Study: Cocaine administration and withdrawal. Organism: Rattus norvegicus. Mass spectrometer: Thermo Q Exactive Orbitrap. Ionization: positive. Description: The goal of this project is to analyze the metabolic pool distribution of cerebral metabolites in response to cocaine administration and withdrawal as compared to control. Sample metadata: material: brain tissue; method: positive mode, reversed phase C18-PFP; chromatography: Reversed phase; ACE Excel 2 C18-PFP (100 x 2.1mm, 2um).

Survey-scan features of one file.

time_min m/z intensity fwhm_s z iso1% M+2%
5.80 892.5 2.4e4 5 - - -
5.80 136.2 2.3e4 8 - - -
5.81 640.1 8.5e4 3 - - -
5.81 896.4 6.6e4 10 1 73 -
5.81 631.6 6.3e4 4 - - -
5.81 582.3 6.0e4 5 - - -
5.81 845.9 4.3e4 5 - - -
5.81 288.4 4.1e4 8 - - -
5.81 405.6 3.8e4 3 - - -
5.81 828.8 3.7e4 4 - - -
5.81 669.2 3.6e4 3 - - -
5.81 613.6 3.6e4 6 - - -
5.81 638.6 3.6e4 6 - - -
5.81 379.3 2.9e4 5 - - -
5.81 639.5 2.9e4 5 - - -
5.81 597.5 2.8e4 7 - - -
5.81 675.5 2.6e4 6 - - -
5.81 879.6 2.5e4 7 - - -
5.82 815.8 6.5e4 3 1 44 -
5.82 598.8 4.3e4 3 - - -
5.82 284.4 3.9e4 4 - - -
5.82 825.6 2.5e4 7 - - -
5.82 425.3 2.5e4 4 - - -
5.83 416.7 5.8e4 3 - - -
5.83 665.5 3.7e4 5 - - -
5.83 946.5 3.4e4 8 - - -
5.83 873.5 3.2e4 7 1 72 -
5.83 880.5 2.5e4 6 - - -
5.83 642.2 4.6e4 8 1 48 -
5.83 688.6 3.5e4 8 - - -
5.83 234.1 3.3e4 25 - - -
5.83 239.2 3.1e4 17 - - -
5.83 492.7 3.1e4 3 - - -
5.83 600.5 3.0e4 3 - - -
5.83 819.8 2.7e4 3 - - -
5.83 910.4 2.7e4 5 1 73 -
5.83 617.8 2.6e4 3 - - -
5.83 587.5 2.5e4 6 - - -
5.83 479.2 2.5e4 6 - - -
5.83 355.3 2.5e4 4 - - -
5.83 882.0 2.4e4 4 - - -
5.83 883.0 2.4e4 4 - - -
5.83 922.6 2.4e4 9 - - -
5.83 712.0 2.3e4 5 - - -
5.84 851.7 8.2e4 6 1 67 -
5.84 621.2 7.7e4 2 1 46 -
5.84 641.1 5.9e4 6 - - -
5.84 682.4 5.7e4 6 1 51 -
5.84 697.7 5.4e4 6 1 65 -
5.84 619.4 5.3e4 3 - - -
5.84 637.5 5.3e4 6 - - -
5.84 401.4 4.6e4 5 - - -
5.84 623.3 4.1e4 2 - - -
5.84 784.5 3.5e4 5 - - -
5.84 402.2 3.2e4 5 1 44 -
5.84 604.4 3.2e4 5 - - -
5.84 624.4 3.1e4 3 - - -
5.84 618.4 2.9e4 4 - - -
5.84 521.4 2.8e4 4 - - -
5.84 518.3 2.6e4 4 - - -
5.84 399.2 2.5e4 3 - - -
5.84 884.8 2.5e4 4 - - -
5.84 944.8 2.5e4 6 - - -
5.84 614.5 2.4e4 4 - - -
5.84 481.3 2.4e4 5 - - -
5.84 658.2 2.4e4 7 - - -
5.84 491.5 2.3e4 6 - - -
5.85 373.0 8.7e4 2 - - -
5.85 639.8 8.2e4 5 - - -
5.85 742.3 6.5e4 4 1 70 24
5.85 603.4 4.2e4 4 - - -
5.85 492.0 3.8e4 4 - - -
5.85 806.6 3.8e4 3 - - -
5.85 583.3 3.7e4 6 - - -
5.85 449.5 3.7e4 3 - - -
5.85 703.3 3.3e4 6 - - -
5.85 648.6 3.2e4 2 - - -
5.85 268.6 2.8e4 5 - - -
5.85 618.7 2.8e4 3 - - -
5.85 415.5 2.4e4 6 - - -
5.85 684.4 2.4e4 5 - - -
5.85 948.6 2.4e4 5 - - -
5.85 482.3 2.4e4 4 - - -
5.85 977.5 2.4e4 5 - - -
5.85 400.3 2.4e4 4 - - -
5.85 487.4 2.3e4 6 - - -
5.86 393.4 7.4e4 3 1 38 -
5.86 387.4 4.4e4 3 - - -
5.86 576.8 3.9e4 5 - - -
5.86 687.4 3.6e4 5 - - -
5.86 829.7 3.4e4 7 1 72 -
5.86 506.4 2.8e4 9 - - -
5.86 223.2 2.4e4 17 - - -
5.86 398.2 2.4e4 2 - - -
5.86 656.2 2.4e4 4 - - -
5.86 739.9 9.5e4 4 - - -
5.86 390.4 6.3e4 3 - - -
5.86 681.6 3.8e4 4 - - -
5.89 160.4 6.5e4 7 - - -
5.91 164.3 2.4e4 4 - - -
5.92 882.5 5.2e4 3 1 62 -
5.92 882.2 5.1e4 4 1 62 -
5.93 826.8 9.0e4 5 1 83 -
5.93 494.0 4.5e4 3 - - -
5.93 429.8 4.2e4 1 - - -
5.93 510.8 3.8e4 5 - - -
5.93 795.3 3.5e4 2 1 76 -
5.93 421.6 3.4e4 2 - - -
5.93 530.6 3.1e4 3 - - -
5.93 910.7 2.6e4 3 1 58 -
5.94 265.0 8.4e4 3 1 19 -
5.94 604.4 8.2e4 3 1 50 -
5.94 611.4 8.2e4 4 - - -
5.94 153.2 6.0e4 4 - - -
5.94 510.2 5.3e4 3 1 49 -
5.94 799.6 5.1e4 3 1 74 -
5.94 817.4 4.6e4 3 - - -
5.94 579.3 3.5e4 9 - - -
5.94 954.9 2.6e4 2 - - -
5.94 909.6 2.5e4 8 - - -
5.94 894.5 2.4e4 2 - - -
5.95 409.5 9.3e4 4 - - -
5.95 619.2 8.3e4 3 - - -
5.95 459.3 5.2e4 3 1 29 -
5.95 947.2 5.1e4 3 - - -
5.95 681.5 3.5e4 6 - - -
5.95 798.6 3.2e4 3 - - -
5.95 819.7 1.0e5 3 - - -
5.95 528.5 6.1e4 5 - - -
5.95 891.2 5.5e4 3 1 62 -
5.95 438.2 5.4e4 6 - - -
5.95 408.6 3.6e4 2 - - -
5.95 614.1 3.3e4 2 - - -
5.95 947.7 3.1e4 5 - - -
5.95 484.0 2.6e4 7 - - -
5.95 512.1 2.5e4 4 - - -
5.96 528.0 7.6e4 3 - - -
5.96 801.6 6.7e4 2 - - -
5.96 814.9 5.8e4 5 - - -
5.96 728.3 5.8e4 6 1 65 -
5.96 612.2 3.1e4 4 - - -
5.96 703.0 3.1e4 3 - - -
5.96 890.4 3.1e4 4 - - -
5.96 955.6 2.6e4 3 - - -
5.96 917.1 2.5e4 2 - - -
5.96 941.0 2.5e4 2 - - -
5.97 624.6 8.2e4 3 - - -
5.97 440.1 6.6e4 4 - - -
5.97 529.9 3.7e4 7 - - -
5.97 626.4 2.3e4 8 - - -
5.97 426.2 7.5e4 8 - - -
5.97 507.3 5.4e4 5 - - -
5.97 427.2 4.5e4 4 - - -
5.97 573.9 2.9e4 8 - - -
5.98 503.2 1.0e5 3 - - -
5.98 505.3 6.8e4 3 1 51 -
5.98 531.2 3.2e4 4 - - -
5.98 467.6 2.5e4 4 - - -
5.99 288.9 6.8e4 2 - - -
5.99 508.1 3.4e4 4 - - -
5.99 632.3 3.4e4 9 1 57 -
5.99 688.2 3.1e4 5 - - -
5.99 320.1 2.8e4 3 - - -
5.99 601.7 2.3e4 2 - - -
6.00 271.0 5.1e4 9 - - -
6.00 641.7 3.8e4 2 - - -
6.00 201.9 3.6e4 5 - - -
6.00 781.0 3.6e4 5 1 68 -
6.00 496.2 3.0e4 3 - - -
6.00 665.3 2.6e4 7 - - -
6.00 166.1 2.6e4 3 - - -
6.00 925.3 2.5e4 5 - - -
6.00 273.0 4.8e4 6 - - -
6.00 533.2 3.9e4 7 - - -
6.00 534.2 3.8e4 4 - - -
6.00 632.1 3.5e4 2 - - -
6.00 439.5 3.1e4 2 - - -
6.00 661.4 2.9e4 9 - - -
6.00 504.5 2.9e4 5 - - -
6.00 428.1 2.9e4 3 - - -
6.00 321.0 2.8e4 14 - - -
6.00 730.2 2.5e4 8 - - -
6.00 567.5 2.3e4 7 - - -
6.01 334.7 9.9e4 4 1 20 -
6.01 300.6 9.0e4 5 - - -
6.01 96.2 5.9e4 2 - - -
6.01 286.4 5.4e4 4 - - -
6.01 354.6 3.9e4 7 - - -
6.01 318.9 3.8e4 7 - - -
6.01 306.9 3.5e4 6 - - -
6.01 566.6 3.4e4 10 - - -
6.01 388.2 3.3e4 3 - - -
6.01 305.0 3.0e4 8 - - -
6.01 190.2 2.8e4 9 - - -
6.01 391.0 2.7e4 5 - - -
6.01 193.1 2.5e4 3 - - -
6.01 360.3 2.4e4 5 - - -
6.02 845.8 6.8e4 2 - - -
6.02 192.8 5.2e4 3 - - -
6.02 287.1 4.5e4 4 - - -
6.02 657.6 4.2e4 9 - - -
6.02 315.9 3.8e4 5 - - -
6.02 249.0 3.8e4 8 - - -
6.02 311.9 3.1e4 5 - - -
6.02 613.5 2.9e4 10 - - -
6.02 549.4 2.8e4 7 - - -
6.02 258.2 2.8e4 3 - - -
6.02 270.3 2.7e4 3 - - -
6.02 301.9 2.7e4 5 - - -
6.02 552.2 2.5e4 8 - - -
6.02 582.1 2.4e4 16 - - -
6.02 937.3 2.3e4 5 1 86 -
6.02 274.9 7.7e4 4 - - -
6.02 242.9 5.5e4 6 - - -
6.02 258.9 4.8e4 4 - - -
6.02 260.7 4.0e4 5 - - -
6.02 368.7 3.7e4 4 - - -
6.02 428.5 3.6e4 2 - - -
6.02 316.9 3.3e4 6 - - -
6.02 229.0 3.2e4 10 - - -
6.02 356.1 3.1e4 3 - - -
6.02 695.5 2.9e4 7 - - -
6.02 383.0 2.8e4 7 - - -
6.02 870.4 2.7e4 7 1 84 -
6.02 387.0 2.6e4 3 - - -
6.02 560.3 2.6e4 5 - - -
6.02 272.1 2.5e4 20 - - -
6.03 262.8 1.0e5 2 - - -
6.03 274.2 1.0e5 7 - - -
6.03 251.1 9.1e4 15 - - -
6.03 314.0 8.9e4 4 - - -
6.03 409.1 8.9e4 2 - - -
6.03 256.2 8.9e4 4 - - -
6.03 203.1 7.8e4 7 - - -
6.03 333.8 7.6e4 4 - - -
6.03 287.5 6.9e4 3 - - -
6.03 566.0 6.2e4 3 - - -
6.03 424.5 5.2e4 4 - - -
6.03 300.9 5.0e4 2 - - -
6.03 312.9 4.7e4 8 - - -
6.03 299.0 4.2e4 5 - - -
6.03 605.4 4.1e4 4 - - -
6.03 268.1 4.0e4 4 - - -
6.03 515.2 3.7e4 7 - - -
6.03 535.3 3.6e4 5 - - -
6.03 191.2 3.5e4 14 - - -
6.03 384.9 3.5e4 3 - - -
6.03 260.2 3.4e4 16 - - -
6.03 302.8 3.3e4 5 - - -
6.03 324.9 3.0e4 5 - - -
6.03 529.6 2.8e4 3 - - -
6.03 414.7 2.8e4 5 - - -
6.03 612.4 2.8e4 8 - - -
6.03 923.9 2.8e4 3 - - -
6.03 537.2 2.7e4 6 - - -
6.03 554.4 2.7e4 8 - - -
6.03 682.3 2.7e4 7 - - -
6.03 298.2 2.6e4 4 - - -
6.03 555.0 2.6e4 5 - - -
6.03 616.4 2.6e4 3 - - -
6.03 828.3 2.6e4 7 - - -
6.03 550.3 2.5e4 2 - - -
6.03 231.0 2.5e4 6 - - -
6.03 318.0 2.5e4 8 - - -
6.03 245.0 2.5e4 5 - - -
6.03 425.6 2.5e4 7 - - -
6.03 637.5 2.4e4 4 - - -
6.03 336.9 2.4e4 8 - - -
6.03 538.5 2.4e4 3 - - -
6.03 583.2 2.4e4 4 - - -
6.03 633.5 2.3e4 4 - - -
6.04 300.1 7.7e4 5 - - -
6.04 254.1 3.9e4 5 - - -
6.04 536.3 3.7e4 2 - - -
6.04 356.7 3.6e4 4 - - -
6.04 320.7 3.6e4 5 - - -
6.04 486.4 3.3e4 4 - - -
6.04 227.0 3.2e4 5 - - -
6.04 400.4 3.0e4 5 - - -
6.04 179.1 2.8e4 5 - - -
6.04 442.2 2.8e4 7 - - -
6.04 233.1 2.7e4 5 - - -
6.04 514.3 2.6e4 3 - - -
6.04 286.7 4.1e4 16 - - -
6.04 262.1 4.0e4 5 - - -
6.04 306.2 3.0e4 8 - - -
6.04 322.8 3.0e4 13 - - -
6.04 258.0 2.8e4 6 - - -
6.04 577.0 2.7e4 6 - - -
6.04 624.2 2.6e4 2 - - -
6.05 821.5 3.5e4 11 - - -
6.05 284.4 2.7e4 3 - - -
6.06 192.1 3.0e4 50 - - -
6.06 851.8 2.8e4 14 - - -
6.06 359.2 2.8e4 10 - - -
6.06 923.6 2.5e4 3 1 79 -
6.06 738.4 2.5e4 12 - - -
6.07 642.1 6.5e4 14 - - -
6.07 696.7 3.2e4 3 - - -
6.07 673.0 3.1e4 5 - - -
6.07 484.3 2.9e4 3 - - -
6.07 570.1 2.8e4 8 - - -
6.07 596.4 2.8e4 8 1 58 -
6.07 435.3 2.7e4 3 - - -
6.07 399.1 2.7e4 3 - - -
6.07 587.3 2.6e4 22 - - -
6.07 571.0 2.4e4 8 - - -
6.07 588.6 2.4e4 10 - - -
6.08 410.1 5.2e4 4 - - -
6.08 414.2 4.9e4 8 - - -
6.08 638.3 3.8e4 13 - - -
6.08 592.3 3.3e4 7 - - -
6.08 401.3 3.1e4 16 - - -
6.08 456.2 3.1e4 4 - - -
6.08 416.2 2.8e4 9 - - -
6.08 615.3 2.5e4 6 - - -
6.08 649.6 2.5e4 4 - - -
6.09 282.0 5.2e4 7 - - -
6.09 829.5 3.8e4 15 - - -
6.09 413.8 3.6e4 7 - - -
6.09 405.0 3.4e4 3 - - -
6.09 393.1 3.0e4 9 - - -
6.09 568.4 2.7e4 8 - - -
6.09 564.6 2.6e4 6 - - -
6.09 662.7 2.4e4 2 - - -
6.09 288.0 6.7e4 4 - - -
6.09 415.0 5.1e4 4 - - -
6.09 402.4 3.2e4 6 - - -
6.09 663.6 2.9e4 5 - - -
6.09 312.3 2.8e4 9 - - -
6.09 404.3 2.7e4 6 - - -
6.09 576.4 2.6e4 11 - - -
6.09 946.5 2.5e4 16 - - -
6.09 682.9 2.5e4 3 - - -
6.10 639.5 7.8e4 6 - - -
6.10 591.3 5.7e4 16 - - -
6.10 326.1 2.9e4 4 - - -
6.10 531.3 2.5e4 7 - - -
6.12 629.2 2.7e4 4 - - -
6.12 890.5 2.4e4 3 - - -
6.12 338.4 7.0e4 3 1 30 -
6.12 300.8 4.3e4 3 - - -
6.12 653.9 2.4e4 4 - - -
6.12 422.9 2.4e4 2 - - -
6.14 780.6 2.7e4 11 - - -
6.14 850.6 2.4e4 12 - - -
6.15 700.2 4.1e4 5 1 64 -
6.15 684.2 4.0e4 9 - - -
6.15 542.2 3.1e4 2 - - -
6.15 829.3 2.7e4 4 - - -
6.15 368.7 3.7e4 7 - - -
6.16 609.4 7.9e4 16 - - -
6.16 423.0 5.2e4 3 - - -
6.16 313.2 4.3e4 15 - - -
6.16 672.5 2.8e4 9 - - -
6.16 354.3 2.6e4 5 - - -
6.16 523.3 2.5e4 8 - - -
6.16 923.5 2.5e4 9 - - -
6.16 699.3 2.3e4 9 - - -
6.17 290.0 2.8e4 5 - - -
6.18 848.5 1.0e5 16 - - -
6.18 666.2 8.0e4 12 - - -
6.18 606.4 4.7e4 15 - - -
6.18 593.4 3.7e4 17 - - -
6.18 602.4 3.5e4 16 - - -
6.18 864.7 2.3e4 8 - - -
6.18 872.5 6.8e4 14 1 83 -
6.18 723.8 2.6e4 10 - - -
6.18 239.1 2.6e4 6 - - -
6.18 670.3 2.3e4 12 - - -
6.19 288.6 9.5e4 8 - - -
6.19 643.2 2.4e4 13 - - -
6.19 484.3 2.4e4 5 - - -
6.20 896.5 1.0e5 15 1 69 -
6.20 634.2 7.4e4 5 1 50 -
6.20 668.2 6.8e4 11 1 46 -
6.20 667.3 5.5e4 15 - - -
6.20 268.0 4.4e4 7 - - -
6.20 664.9 3.5e4 4 - - -
6.20 302.0 3.4e4 9 - - -
6.20 849.5 3.4e4 7 1 51 -
6.20 922.4 2.8e4 9 - - -
6.20 830.5 2.7e4 14 - - -
6.20 391.0 2.7e4 8 - - -
6.20 673.3 2.4e4 5 - - -
6.20 682.4 2.4e4 9 - - -
6.20 870.4 2.4e4 7 - - -
6.21 300.6 8.2e4 5 - - -
6.21 288.1 7.0e4 6 - - -
6.21 314.7 6.7e4 3 - - -
6.21 607.6 6.7e4 8 - - -
6.21 254.8 6.5e4 17 - - -
6.21 287.0 3.9e4 11 - - -
6.21 895.8 3.9e4 2 - - -
6.21 232.1 3.7e4 14 - - -
6.21 376.1 3.6e4 8 - - -
6.21 281.0 3.1e4 11 - - -
6.21 636.3 3.1e4 6 - - -
6.21 267.1 3.0e4 10 - - -
6.21 822.5 2.9e4 13 - - -
